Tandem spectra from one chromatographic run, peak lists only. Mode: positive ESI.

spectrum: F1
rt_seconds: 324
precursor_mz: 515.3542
data:
  158.102: 8
  184.071: 8
  251.201: 8
  263.233: 8
  359.192: 9
  413.204: 9
  512.348: 8
  513.240: 8
  513.347: 8
  515.355: 100

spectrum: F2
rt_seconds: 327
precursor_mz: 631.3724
data:
  189.120: 53
  199.171: 42
  215.128: 67
  255.157: 66
  279.233: 42
  440.275: 47
  443.264: 68
  613.364: 41
  629.359: 100
  629.411: 53

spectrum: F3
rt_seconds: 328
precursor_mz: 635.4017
data:
  131.072: 10
  177.109: 9
  227.115: 11
  427.288: 9
  632.300: 11
  632.366: 21
  632.420: 9
  633.367: 38
  633.864: 10
  635.396: 100

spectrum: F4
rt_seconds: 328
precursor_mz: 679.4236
data:
  184.072: 32
  215.130: 20
  491.335: 19
  676.384: 60
  676.494: 19
  676.890: 24
  677.404: 100
  677.505: 17
  677.900: 20
  679.423: 92

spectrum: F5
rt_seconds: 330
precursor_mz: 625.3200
data:
  331.951: 4
  393.972: 3
  455.987: 3
  475.991: 4
  477.989: 5
  540.006: 12
  558.016: 4
  622.029: 100
  623.031: 20
  625.322: 4

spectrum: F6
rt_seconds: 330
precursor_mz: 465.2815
data:
  155.106: 10
  197.131: 8
  207.127: 7
  263.000: 7
  333.197: 8
  333.722: 9
  431.324: 7
  447.273: 8
  447.332: 8
  465.281: 100

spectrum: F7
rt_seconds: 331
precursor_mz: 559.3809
data:
  121.100: 4
  227.127: 5
  245.137: 5
  414.772: 5
  523.368: 5
  545.341: 5
  556.295: 5
  556.351: 5
  557.344: 17
  559.382: 100

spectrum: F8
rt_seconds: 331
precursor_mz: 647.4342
data:
  167.107: 7
  199.136: 4
  227.133: 6
  277.217: 8
  329.225: 5
  644.399: 12
  645.327: 8
  645.370: 14
  645.413: 19
  647.434: 100

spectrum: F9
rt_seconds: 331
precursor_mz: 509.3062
data:
  131.086: 10
  189.098: 10
  197.160: 10
  205.163: 10
  333.196: 12
  495.224: 11
  503.305: 10
  505.219: 12
  507.291: 36
  509.311: 100

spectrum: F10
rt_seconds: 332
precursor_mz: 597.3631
data:
  125.097: 19
  133.085: 19
  170.112: 21
  325.271: 27
  337.273: 17
  577.411: 17
  579.341: 21
  594.315: 22
  595.341: 77
  597.357: 100

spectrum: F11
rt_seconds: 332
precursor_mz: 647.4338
data:
  125.092: 18
  215.127: 28
  609.415: 33
  610.430: 29
  628.383: 22
  644.408: 23
  645.327: 20
  645.369: 56
  645.415: 66
  647.431: 100

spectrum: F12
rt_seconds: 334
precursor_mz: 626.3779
data:
  137.130: 11
  245.937: 5
  247.929: 7
  456.991: 7
  541.011: 12
  622.027: 8
  623.031: 100
  623.354: 10
  624.034: 31
  626.376: 15

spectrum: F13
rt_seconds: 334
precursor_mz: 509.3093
data:
  125.097: 15
  165.134: 11
  185.120: 12
  245.152: 19
  473.292: 14
  493.361: 12
  507.248: 18
  507.284: 26
  507.349: 18
  509.309: 100

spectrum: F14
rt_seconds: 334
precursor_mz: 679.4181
data:
  133.084: 4
  171.102: 4
  184.074: 6
  491.319: 9
  492.325: 4
  676.397: 10
  676.897: 4
  677.360: 18
  677.890: 5
  679.416: 100

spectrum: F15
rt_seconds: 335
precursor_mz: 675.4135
data:
  171.101: 44
  319.203: 45
  465.292: 46
  483.306: 43
  491.315: 48
  656.431: 42
  672.417: 41
  672.898: 45
  673.371: 100
  673.427: 40

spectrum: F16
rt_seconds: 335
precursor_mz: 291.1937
data:
  81.072: 11
  109.106: 8
  145.063: 8
  149.054: 8
  193.120: 7
  203.178: 10
  231.050: 10
  247.195: 9
  263.078: 9
  291.194: 100

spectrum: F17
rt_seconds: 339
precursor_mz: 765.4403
data:
  215.126: 9
  227.127: 8
  349.199: 15
  577.335: 11
  733.422: 8
  761.400: 8
  762.430: 8
  762.922: 9
  763.424: 37
  765.436: 100

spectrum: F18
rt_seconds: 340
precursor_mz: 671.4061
data:
  171.097: 22
  215.126: 31
  307.259: 30
  321.240: 20
  651.402: 20
  655.411: 23
  668.367: 18
  669.393: 58
  669.895: 20
  671.409: 100

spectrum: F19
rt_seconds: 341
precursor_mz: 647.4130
data:
  89.056: 46
  147.111: 56
  181.129: 52
  227.200: 60
  307.257: 55
  308.261: 47
  485.331: 59
  644.380: 47
  644.441: 73
  645.360: 100

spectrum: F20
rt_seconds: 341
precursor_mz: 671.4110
data:
  307.262: 24
  463.281: 18
  465.299: 17
  485.328: 19
  651.389: 20
  668.356: 29
  668.399: 46
  669.382: 53
  669.901: 44
  671.416: 100

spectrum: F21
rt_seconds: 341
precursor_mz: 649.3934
data:
  133.090: 14
  227.128: 14
  279.138: 19
  307.265: 26
  635.383: 18
  646.385: 27
  647.352: 14
  647.408: 42
  647.883: 32
  649.394: 100

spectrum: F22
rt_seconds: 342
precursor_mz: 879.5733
data:
  242.957: 9
  316.163: 9
  875.472: 9
  875.526: 14
  876.516: 18
  877.029: 12
  877.464: 19
  877.514: 18
  878.053: 9
  879.566: 100

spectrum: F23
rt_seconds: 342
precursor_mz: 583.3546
data:
  111.041: 10
  177.107: 12
  307.263: 23
  499.202: 11
  563.361: 10
  580.357: 32
  580.864: 12
  581.342: 34
  581.839: 17
  583.359: 100

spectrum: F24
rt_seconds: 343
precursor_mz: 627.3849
data:
  133.083: 19
  227.125: 33
  307.264: 23
  321.249: 16
  611.386: 13
  624.036: 100
  624.374: 39
  625.367: 80
  625.867: 45
  627.377: 73

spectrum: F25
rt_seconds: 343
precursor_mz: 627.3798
data:
  241.160: 14
  307.266: 24
  542.016: 14
  607.886: 20
  624.036: 72
  624.375: 19
  625.332: 31
  625.375: 47
  625.867: 19
  627.382: 100

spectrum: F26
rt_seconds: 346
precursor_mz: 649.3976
data:
  307.263: 27
  629.400: 17
  629.904: 17
  646.400: 22
  646.887: 12
  647.347: 19
  647.379: 23
  647.415: 23
  647.883: 17
  649.399: 100

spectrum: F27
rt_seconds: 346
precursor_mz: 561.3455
data:
  227.129: 9
  307.263: 29
  308.268: 10
  549.326: 11
  558.326: 17
  558.361: 19
  558.829: 10
  559.319: 11
  559.829: 10
  561.341: 100

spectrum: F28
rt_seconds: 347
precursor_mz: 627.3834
data:
  133.087: 9
  307.266: 26
  607.884: 8
  609.381: 11
  624.034: 28
  624.376: 39
  624.883: 12
  625.041: 11
  625.369: 24
  627.381: 100

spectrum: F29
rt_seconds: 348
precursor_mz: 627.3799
data:
  81.067: 6
  133.085: 7
  307.264: 16
  560.010: 8
  624.034: 29
  624.373: 15
  624.878: 14
  625.369: 25
  625.847: 7
  627.386: 100

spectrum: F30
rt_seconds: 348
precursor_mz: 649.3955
data:
  163.111: 9
  307.262: 29
  629.398: 16
  646.382: 36
  646.912: 8
  647.335: 19
  647.389: 27
  647.428: 29
  647.880: 13
  649.394: 100

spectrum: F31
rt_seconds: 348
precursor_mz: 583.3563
data:
  81.068: 9
  89.056: 6
  177.114: 7
  263.242: 6
  307.264: 25
  558.021: 8
  580.343: 8
  580.850: 11
  581.358: 28
  583.357: 100

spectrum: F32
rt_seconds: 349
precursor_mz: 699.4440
data:
  133.086: 9
  227.126: 15
  325.272: 9
  511.355: 8
  605.431: 8
  696.422: 22
  696.910: 8
  697.363: 10
  697.421: 46
  699.441: 100

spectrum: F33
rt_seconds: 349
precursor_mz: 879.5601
data:
  133.084: 8
  137.060: 4
  307.266: 5
  781.526: 6
  876.507: 9
  877.443: 8
  877.479: 7
  877.549: 17
  877.994: 5
  879.567: 100

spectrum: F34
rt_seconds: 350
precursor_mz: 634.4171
data:
  142.084: 28
  154.088: 32
  454.353: 100
  455.352: 26
  472.366: 19
  473.366: 13
  616.410: 16
  631.376: 14
  631.414: 12
  634.408: 11

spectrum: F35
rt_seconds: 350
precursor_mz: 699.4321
data:
  215.128: 31
  227.128: 32
  525.247: 24
  539.761: 25
  605.436: 26
  667.409: 24
  679.459: 27
  696.372: 30
  696.420: 54
  697.424: 100

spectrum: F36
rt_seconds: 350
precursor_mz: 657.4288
data:
  133.102: 41
  155.104: 59
  307.259: 45
  469.329: 46
  637.416: 41
  641.380: 45
  654.402: 97
  655.388: 100
  655.887: 47
  657.435: 54

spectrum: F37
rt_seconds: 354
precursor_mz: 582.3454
data:
  109.098: 13
  133.088: 13
  307.264: 19
  323.258: 18
  418.319: 15
  419.320: 13
  571.359: 13
  579.339: 69
  580.357: 31
  582.351: 100

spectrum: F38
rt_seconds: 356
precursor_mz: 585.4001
data:
  89.057: 6
  149.091: 3
  307.159: 2
  307.263: 3
  323.256: 9
  582.345: 21
  582.849: 14
  583.347: 13
  583.852: 5
  585.398: 100

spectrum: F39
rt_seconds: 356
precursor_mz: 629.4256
data:
  137.132: 4
  227.134: 5
  307.266: 8
  309.196: 4
  335.220: 7
  626.377: 43
  626.435: 5
  626.875: 39
  627.376: 17
  629.422: 100

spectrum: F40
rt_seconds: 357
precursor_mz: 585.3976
data:
  307.264: 6
  323.254: 6
  324.265: 6
  414.007: 4
  582.352: 43
  582.848: 18
  583.283: 5
  583.346: 23
  583.376: 29
  585.396: 100

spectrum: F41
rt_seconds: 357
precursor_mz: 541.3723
data:
  215.132: 12
  227.128: 18
  307.264: 12
  371.243: 15
  401.216: 11
  538.345: 21
  538.825: 14
  539.321: 34
  539.351: 46
  541.373: 100

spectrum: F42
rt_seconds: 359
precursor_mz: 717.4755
data:
  197.118: 9
  199.136: 7
  307.269: 6
  713.385: 7
  713.918: 7
  714.385: 6
  714.433: 16
  714.937: 9
  715.433: 30
  717.478: 100

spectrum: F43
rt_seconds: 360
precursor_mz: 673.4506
data:
  137.134: 5
  449.304: 5
  467.315: 11
  468.318: 6
  485.327: 10
  655.413: 5
  670.398: 13
  670.897: 7
  671.416: 18
  673.451: 100

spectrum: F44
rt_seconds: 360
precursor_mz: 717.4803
data:
  211.138: 4
  215.129: 4
  307.259: 6
  308.267: 5
  493.264: 5
  697.455: 4
  714.386: 4
  714.432: 5
  715.433: 16
  717.474: 100

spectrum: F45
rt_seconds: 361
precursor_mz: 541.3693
data:
  133.088: 3
  171.096: 1
  177.115: 2
  227.200: 4
  234.227: 2
  307.262: 3
  538.320: 7
  538.822: 6
  539.357: 16
  541.369: 100

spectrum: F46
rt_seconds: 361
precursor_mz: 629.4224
data:
  89.056: 4
  137.130: 5
  307.261: 8
  609.337: 4
  609.428: 3
  626.378: 11
  626.874: 7
  627.332: 3
  627.387: 10
  629.422: 100

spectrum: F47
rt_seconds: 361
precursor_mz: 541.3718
data:
  81.068: 1
  227.205: 3
  228.206: 2
  307.263: 6
  521.317: 2
  523.309: 2
  538.338: 5
  538.836: 3
  539.356: 15
  541.370: 100

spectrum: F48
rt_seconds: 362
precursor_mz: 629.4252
data:
  107.082: 6
  175.108: 5
  227.125: 7
  439.279: 5
  444.279: 5
  609.430: 8
  626.374: 15
  626.879: 6
  627.379: 19
  629.423: 100

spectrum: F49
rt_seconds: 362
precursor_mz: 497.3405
data:
  109.068: 4
  184.069: 6
  189.042: 4
  227.198: 10
  307.264: 4
  311.261: 3
  494.290: 5
  495.285: 3
  495.329: 9
  497.344: 100

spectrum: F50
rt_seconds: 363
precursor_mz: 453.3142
data:
  89.057: 9
  161.095: 5
  177.119: 6
  187.146: 6
  227.200: 23
  228.201: 6
  233.068: 5
  450.774: 5
  451.320: 6
  453.318: 100

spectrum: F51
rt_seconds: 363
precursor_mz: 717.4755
data:
  89.057: 4
  125.096: 4
  201.089: 5
  227.127: 4
  307.267: 6
  527.338: 5
  714.430: 11
  715.368: 7
  715.427: 14
  717.475: 100

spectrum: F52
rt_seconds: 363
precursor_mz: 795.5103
data:
  227.206: 2
  595.327: 2
  791.445: 3
  791.509: 2
  791.556: 2
  792.442: 2
  792.462: 2
  793.464: 6
  793.522: 3
  795.512: 100

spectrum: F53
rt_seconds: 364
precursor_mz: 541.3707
data:
  107.084: 2
  213.114: 1
  267.160: 1
  307.269: 3
  347.301: 1
  521.319: 1
  538.333: 2
  539.351: 12
  539.827: 2
  541.371: 100

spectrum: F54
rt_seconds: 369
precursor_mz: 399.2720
data:
  125.094: 4
  135.079: 7
  155.095: 4
  249.186: 5
  310.281: 5
  315.149: 5
  325.156: 4
  397.226: 21
  397.323: 6
  399.272: 100

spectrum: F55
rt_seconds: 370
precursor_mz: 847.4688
data:
  125.057: 12
  133.090: 8
  184.071: 10
  429.170: 17
  591.222: 9
  843.489: 10
  843.973: 10
  845.499: 11
  845.541: 11
  847.469: 100

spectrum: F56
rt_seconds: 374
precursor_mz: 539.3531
data:
  125.099: 2
  131.072: 2
  133.084: 2
  307.269: 2
  389.190: 2
  536.331: 6
  536.827: 6
  537.332: 13
  537.377: 5
  539.354: 100

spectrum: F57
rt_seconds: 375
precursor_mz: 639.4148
data:
  157.083: 3
  184.072: 4
  215.130: 5
  307.262: 4
  621.411: 4
  633.419: 3
  636.400: 4
  637.328: 3
  637.387: 9
  639.409: 100

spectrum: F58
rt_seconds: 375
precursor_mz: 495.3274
data:
  86.095: 2
  104.104: 10
  125.000: 4
  184.073: 28
  185.078: 3
  269.198: 2
  478.339: 4
  493.308: 2
  493.341: 4
  495.330: 100

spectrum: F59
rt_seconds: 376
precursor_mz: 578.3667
data:
  89.057: 7
  133.084: 9
  177.113: 5
  221.140: 5
  567.377: 4
  575.352: 8
  575.413: 9
  575.881: 7
  576.390: 9
  578.364: 100

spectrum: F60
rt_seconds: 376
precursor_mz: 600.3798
data:
  89.060: 5
  133.085: 9
  144.079: 5
  177.111: 6
  210.115: 5
  589.393: 6
  597.371: 14
  597.894: 12
  598.387: 12
  600.377: 100

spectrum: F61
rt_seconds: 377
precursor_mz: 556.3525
data:
  89.059: 7
  133.083: 5
  177.109: 5
  199.127: 3
  545.359: 5
  545.865: 3
  553.340: 7
  553.864: 5
  554.347: 5
  556.352: 100

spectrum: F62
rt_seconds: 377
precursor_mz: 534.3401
data:
  89.059: 7
  133.084: 9
  155.098: 5
  177.110: 5
  210.114: 6
  523.351: 4
  531.325: 8
  531.827: 5
  531.861: 6
  534.337: 100

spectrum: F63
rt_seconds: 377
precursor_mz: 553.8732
data:
  89.058: 36
  133.084: 29
  177.109: 24
  221.140: 16
  232.132: 17
  545.357: 27
  545.857: 23
  551.353: 100
  552.361: 25
  553.868: 26

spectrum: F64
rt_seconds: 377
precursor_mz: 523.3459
data:
  89.058: 100
  133.084: 36
  166.096: 23
  177.113: 36
  184.074: 21
  188.104: 29
  221.139: 21
  272.199: 23
  333.186: 23
  521.308: 26

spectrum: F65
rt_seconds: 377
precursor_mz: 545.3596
data:
  89.057: 100
  133.082: 63
  166.091: 50
  177.110: 66
  210.115: 46
  221.140: 39
  232.132: 53
  521.304: 35
  543.325: 41
  543.386: 33

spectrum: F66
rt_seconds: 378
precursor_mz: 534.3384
data:
  89.056: 7
  133.084: 4
  177.113: 3
  210.119: 3
  523.844: 4
  531.330: 10
  531.389: 14
  531.835: 6
  532.366: 6
  534.337: 100

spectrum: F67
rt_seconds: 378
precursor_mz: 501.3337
data:
  89.057: 100
  133.086: 29
  144.077: 52
  166.089: 43
  177.109: 31
  188.104: 54
  210.117: 48
  333.185: 29
  417.743: 29
  499.355: 40

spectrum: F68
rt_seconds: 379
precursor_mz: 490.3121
data:
  89.058: 11
  133.085: 8
  177.112: 7
  188.103: 4
  479.320: 5
  479.822: 4
  487.303: 8
  487.359: 4
  487.804: 7
  490.311: 100

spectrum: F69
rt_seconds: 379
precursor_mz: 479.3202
data:
  89.057: 90
  133.085: 100
  144.075: 23
  166.089: 31
  177.111: 27
  188.102: 52
  210.115: 21
  221.138: 18
  333.189: 31
  377.218: 21

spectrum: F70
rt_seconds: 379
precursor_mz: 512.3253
data:
  89.058: 6
  177.113: 6
  188.104: 3
  276.176: 3
  327.203: 4
  377.210: 3
  509.317: 8
  509.816: 8
  510.323: 4
  512.325: 100

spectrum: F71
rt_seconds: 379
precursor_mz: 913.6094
data:
  133.086: 1
  177.113: 1
  909.652: 4
  910.657: 2
  911.535: 1
  911.612: 1
  913.610: 100

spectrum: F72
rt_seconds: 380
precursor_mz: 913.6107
data:
  89.058: 1
  133.087: 2
  177.110: 1
  909.538: 1
  909.658: 5
  910.530: 1
  910.653: 2
  911.586: 1
  911.662: 1
  913.610: 100

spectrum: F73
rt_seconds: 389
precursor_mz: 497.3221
data:
  87.043: 4
  89.057: 19
  133.086: 6
  155.101: 7
  177.112: 12
  184.072: 7
  494.308: 5
  494.813: 7
  495.327: 7
  497.320: 100

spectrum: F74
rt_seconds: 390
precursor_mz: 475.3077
data:
  89.058: 14
  133.085: 13
  144.076: 5
  177.111: 9
  221.138: 5
  325.273: 4
  472.298: 8
  472.800: 9
  473.344: 53
  475.306: 100

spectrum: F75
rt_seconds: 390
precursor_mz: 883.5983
data:
  865.511: 1
  879.511: 1
  879.649: 3
  880.048: 1
  880.517: 4
  880.571: 2
  880.644: 3
  881.494: 1
  881.582: 3
  883.600: 100

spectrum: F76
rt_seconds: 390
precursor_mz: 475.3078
data:
  85.099: 7
  89.058: 16
  133.085: 13
  177.112: 11
  213.224: 5
  326.279: 4
  472.297: 11
  472.797: 9
  473.342: 36
  475.306: 100

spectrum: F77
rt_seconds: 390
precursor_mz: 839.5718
data:
  89.058: 2
  184.072: 2
  187.116: 1
  835.505: 1
  835.622: 3
  836.530: 3
  837.017: 1
  837.509: 3
  838.018: 2
  839.570: 100

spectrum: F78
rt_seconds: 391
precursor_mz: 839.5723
data:
  184.073: 1
  835.531: 1
  835.623: 3
  836.458: 1
  836.512: 1
  836.570: 1
  836.626: 2
  837.003: 1
  837.508: 2
  839.572: 100

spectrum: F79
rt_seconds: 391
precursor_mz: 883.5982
data:
  89.060: 1
  184.067: 1
  363.201: 1
  505.305: 1
  879.544: 2
  879.645: 3
  880.535: 1
  880.647: 2
  881.549: 1
  883.599: 100

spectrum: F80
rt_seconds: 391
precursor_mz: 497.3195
data:
  89.058: 7
  133.086: 9
  177.113: 5
  184.070: 5
  210.117: 5
  494.303: 4
  494.811: 9
  495.329: 9
  495.383: 4
  497.320: 100

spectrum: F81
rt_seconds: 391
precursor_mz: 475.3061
data:
  85.100: 8
  89.058: 12
  99.115: 4
  133.085: 14
  177.111: 6
  325.276: 5
  472.289: 8
  472.801: 5
  473.345: 24
  475.306: 100

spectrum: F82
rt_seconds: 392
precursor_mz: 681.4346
data:
  89.058: 4
  133.082: 1
  493.328: 3
  663.403: 2
  677.480: 12
  678.395: 3
  678.483: 34
  678.940: 1
  679.470: 10
  681.435: 100

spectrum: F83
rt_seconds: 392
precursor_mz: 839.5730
data:
  133.088: 1
  184.071: 1
  835.507: 1
  835.558: 2
  835.627: 2
  836.002: 1
  836.486: 1
  836.528: 1
  837.514: 2
  839.571: 100

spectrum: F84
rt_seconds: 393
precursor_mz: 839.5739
data:
  184.072: 1
  325.269: 1
  835.533: 1
  835.620: 3
  836.019: 1
  836.517: 1
  836.641: 1
  837.487: 1
  837.568: 1
  839.572: 100

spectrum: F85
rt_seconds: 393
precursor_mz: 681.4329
data:
  89.058: 8
  133.085: 4
  184.072: 5
  257.249: 10
  677.484: 38
  677.958: 5
  678.487: 87
  679.399: 16
  679.489: 18
  681.433: 100

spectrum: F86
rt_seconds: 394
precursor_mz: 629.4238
data:
  85.100: 3
  89.058: 3
  133.092: 2
  167.107: 3
  177.109: 2
  281.192: 2
  611.472: 4
  627.399: 5
  627.900: 2
  629.422: 100

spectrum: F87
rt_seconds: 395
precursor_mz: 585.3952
data:
  89.058: 3
  133.085: 2
  177.112: 4
  483.280: 2
  574.387: 2
  582.361: 2
  582.852: 2
  582.883: 2
  583.383: 5
  585.393: 100

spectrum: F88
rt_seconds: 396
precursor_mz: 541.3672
data:
  89.057: 100
  133.087: 51
  166.090: 26
  177.117: 43
  333.191: 28
  439.755: 29
  523.373: 39
  538.340: 32
  538.841: 34
  539.357: 40

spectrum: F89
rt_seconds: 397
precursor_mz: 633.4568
data:
  89.056: 3
  161.136: 1
  166.092: 1
  177.113: 1
  575.417: 1
  630.367: 1
  630.434: 1
  630.878: 1
  631.432: 4
  633.454: 100

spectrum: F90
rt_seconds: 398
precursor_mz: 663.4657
data:
  89.059: 1
  133.084: 1
  177.111: 1
  184.076: 1
  369.231: 1
  659.918: 1
  660.523: 1
  660.913: 1
  661.415: 1
  663.465: 100

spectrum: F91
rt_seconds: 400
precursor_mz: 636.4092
data:
  89.058: 3
  133.085: 9
  177.112: 3
  221.138: 3
  271.262: 2
  625.414: 2
  633.456: 100
  633.925: 10
  634.456: 39
  636.407: 69

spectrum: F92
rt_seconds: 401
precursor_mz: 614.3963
data:
  89.058: 11
  133.085: 11
  177.113: 8
  221.138: 5
  271.261: 6
  597.461: 4
  611.381: 5
  611.914: 15
  612.413: 16
  614.392: 100

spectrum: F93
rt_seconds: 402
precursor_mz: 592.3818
data:
  89.057: 5
  133.086: 10
  177.114: 5
  221.135: 3
  409.344: 4
  581.886: 4
  589.427: 74
  589.895: 10
  590.431: 37
  592.380: 100

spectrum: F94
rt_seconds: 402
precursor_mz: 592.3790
data:
  89.058: 11
  133.085: 5
  177.112: 5
  221.138: 3
  409.347: 4
  581.897: 4
  589.428: 74
  589.898: 12
  590.429: 29
  592.380: 100

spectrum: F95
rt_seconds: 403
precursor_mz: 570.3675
data:
  89.058: 10
  113.130: 2
  133.086: 10
  177.113: 4
  271.264: 3
  553.429: 2
  567.357: 3
  567.890: 9
  568.390: 5
  570.367: 100

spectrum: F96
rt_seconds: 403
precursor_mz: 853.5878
data:
  227.129: 1
  837.598: 1
  849.506: 1
  849.645: 2
  850.510: 1
  850.555: 1
  850.636: 1
  851.515: 1
  851.573: 1
  853.588: 100

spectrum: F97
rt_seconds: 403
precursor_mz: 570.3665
data:
  89.058: 7
  99.115: 4
  133.085: 13
  177.114: 7
  554.428: 2
  559.372: 3
  567.359: 6
  567.887: 6
  568.393: 5
  570.367: 100

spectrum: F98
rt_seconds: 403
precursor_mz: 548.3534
data:
  89.058: 8
  133.086: 12
  155.098: 3
  177.110: 8
  221.135: 3
  545.342: 5
  545.401: 48
  545.871: 4
  546.405: 25
  548.353: 100

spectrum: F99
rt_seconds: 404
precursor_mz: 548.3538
data:
  85.099: 4
  89.058: 11
  113.131: 3
  133.085: 10
  177.111: 8
  537.860: 2
  545.402: 41
  545.865: 5
  546.405: 18
  548.352: 100

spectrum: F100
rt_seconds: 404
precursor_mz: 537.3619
data:
  85.101: 19
  89.058: 100
  111.116: 18
  133.085: 49
  166.092: 31
  177.113: 70
  255.228: 25
  525.317: 19
  534.353: 38
  534.393: 20
